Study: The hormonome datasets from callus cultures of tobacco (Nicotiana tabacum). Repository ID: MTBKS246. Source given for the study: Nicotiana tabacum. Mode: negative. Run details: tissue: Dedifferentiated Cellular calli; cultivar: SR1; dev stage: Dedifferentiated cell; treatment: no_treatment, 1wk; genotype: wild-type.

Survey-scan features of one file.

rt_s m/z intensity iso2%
516 141.050 3.3e3 -
516 137.036 2.7e3 -
516 137.044 1.1e3 -
516 141.031 3.5e3 -
518 140.986 5.0e4 -
518 141.092 1.9e4 -
524 347.162 2.2e4 -
524 347.100 4.8e3 -
524 347.118 3.4e4 -
524 347.090 6.9e3 -
525 349.025 1.0e5 -
527 348.999 3.4e3 -
527 347.147 9.8e3 -
530 349.187 6.5e5 -
531 349.057 9.9e3 -
532 349.070 2.6e3 -
532 347.102 1.9e5 -
534 349.151 6.8e5 -
534 347.172 6.4e5 -
536 347.149 3.5e3 -
538 346.995 8.6e4 -
539 349.050 3.4e3 -
540 347.125 6.3e4 -
540 349.105 7.2e3 -
541 347.102 1.7e5 -
542 349.186 4.9e5 -
544 349.163 2.7e6 -
544 347.114 3.3e4 -
548 347.135 5.3e4 -
549 349.223 2.8e3 -
552 349.059 2.8e3 -
553 347.040 1.6e3 -
553 349.094 1.4e6 -
553 349.187 5.3e5 -
558 349.105 5.4e3 -
558 347.172 3.6e5 -
559 349.178 1.3e4 -
560 349.223 2.1e3 -
562 349.070 1.3e3 -
562 347.162 6.6e3 -
565 347.126 2.0e6 -
565 349.131 6.5e4 -
565 349.141 2.8e4 -
565 347.135 3.5e5 -
568 349.105 3.4e3 -
568 349.070 2.3e3 -
569 349.058 3.1e3 -
572 179.056 5.3e3 -
572 179.046 1.0e3 -
574 179.108 1.8e3 -
574 179.083 9.3e2 -
577 178.958 1.6e3 -
577 179.077 5.9e2 -
579 179.088 2.4e4 -
583 179.119 2.7e3 -
590 178.958 1.4e3 -
591 174.085 7.7e4 -
591 179.046 2.2e3 -
593 174.122 5.9e3 -
596 179.014 4.9e4 -
598 178.978 5.1e4 -
598 174.097 1.5e3 -
602 179.056 6.2e3 -
602 179.108 1.6e3 -
602 173.986 1.1e3 -
606 179.035 1.9e5 -
608 179.048 5.4e4 -
608 174.085 9.8e3 -
612 178.958 9.4e2 -
613 179.083 1.3e3 -
614 179.010 9.3e3 -
614 179.002 4.0e3 -
617 179.119 3.1e3 -
617 179.108 1.3e3 -
618 178.994 3.7e3 -
619 174.097 2.7e3 -
621 179.083 8.7e2 -
622 174.085 4.7e3 -
624 174.122 8.0e3 -
625 178.958 1.3e3 -
627 179.071 3.8e4 -
628 179.063 1.7e3 -
629 179.060 2.3e3 -
635 179.079 3.5e3 -
635 179.095 2.6e3 -
635 174.028 1.4e3 -
637 179.087 6.1e5 -
639 174.085 4.1e4 -
642 174.110 1.7e3 -
643 179.056 8.4e3 -
644 174.122 2.3e3 -
645 174.056 1.2e4 -
648 179.108 2.0e3 -
654 179.046 2.6e3 -
655 179.065 8.0e2 -
658 174.049 1.4e3 -
660 174.110 1.8e3 -
664 174.056 1.0e4 -
664 174.020 3.0e3 -
667 179.060 2.6e3 -
667 174.085 1.7e4 -
670 174.077 2.9e3 -
670 179.062 1.4e3 -
674 173.995 9.5e2 -
674 179.071 4.3e5 -
676 179.108 2.2e3 -
676 179.081 2.0e3 -
680 174.122 2.5e4 -
681 178.972 6.0e2 -
682 179.026 4.0e3 -
684 179.035 9.7e5 -
685 174.077 6.5e2 -
686 179.046 3.3e3 -
689 174.041 1.9e3 -
692 263.070 1.3e3 -
692 269.077 6.9e4 -
696 263.069 1.7e3 -
696 269.067 3.0e3 -
696 269.005 1.4e3 -
697 263.104 2.3e3 -
698 263.056 1.4e4 -
699 269.249 1.9e3 -
702 263.092 2.4e4 -
702 263.129 6.0e3 -
702 269.103 4.0e4 -
704 269.113 1.4e3 -
704 263.035 4.0e3 -
707 269.249 2.0e3 -
707 269.123 9.8e2 -
707 263.069 1.8e3 -
708 269.059 2.2e3 -
709 269.077 3.9e3 -
710 263.150 2.1e4 -
711 263.042 1.2e3 -
714 269.249 1.6e3 -
715 269.044 2.0e3 -
716 263.069 2.1e3 -
719 269.006 1.0e3 -
719 263.113 3.1e3 -
722 263.070 1.2e3 -
722 269.077 7.1e4 -
724 262.934 8.5e2 -
725 269.167 5.9e3 -
725 262.993 1.6e3 -
727 269.212 6.3e3 -
728 269.115 4.8e3 -
728 269.249 1.3e3 -
728 269.094 5.2e3 -
729 263.129 4.3e4 -
731 263.041 1.5e3 -
731 263.140 1.6e3 -
732 269.103 2.2e5 -
735 262.976 2.1e3 -
736 262.992 1.5e3 -
737 269.176 2.2e4 -
740 269.123 1.7e3 -
740 263.150 1.4e6 -
742 269.139 1.7e5 -
743 262.976 2.6e3 -
744 269.059 3.0e3 -
744 269.093 1.3e4 -
745 263.035 2.6e3 -
746 269.046 4.4e3 -
747 269.067 2.4e3 -
748 263.104 5.7e3 -
748 269.249 1.9e3 -
749 263.069 1.7e3 -
749 263.140 1.7e3 -
750 268.980 1.4e3 -
750 263.041 1.6e3 -
750 262.934 1.8e3 -
751 269.151 3.4e3 -
754 263.069 1.2e3 -
757 269.114 1.4e3 -
757 263.092 2.0e5 -
759 269.077 2.0e3 -
760 263.077 2.9e4 -
761 269.067 2.1e3 -
762 269.150 3.3e3 -
762 269.059 2.6e3 -
762 263.069 1.9e3 -
765 269.249 1.8e3 -
765 262.976 1.6e3 -
766 262.993 1.1e3 -
767 263.070 1.2e3 -
768 263.041 1.6e3 -
769 262.993 1.1e3 -
771 269.068 2.0e3 -
773 263.129 5.0e4 -
774 269.176 1.4e4 -
776 263.077 4.0e4 -
777 269.060 2.2e3 -
778 269.130 2.6e4 -
779 269.103 4.5e4 -
779 263.165 1.2e4 -
781 269.124 1.3e3 -
782 263.070 1.4e3 -
783 262.976 1.2e3 -
785 269.166 1.0e6 -
786 263.177 1.4e3 -
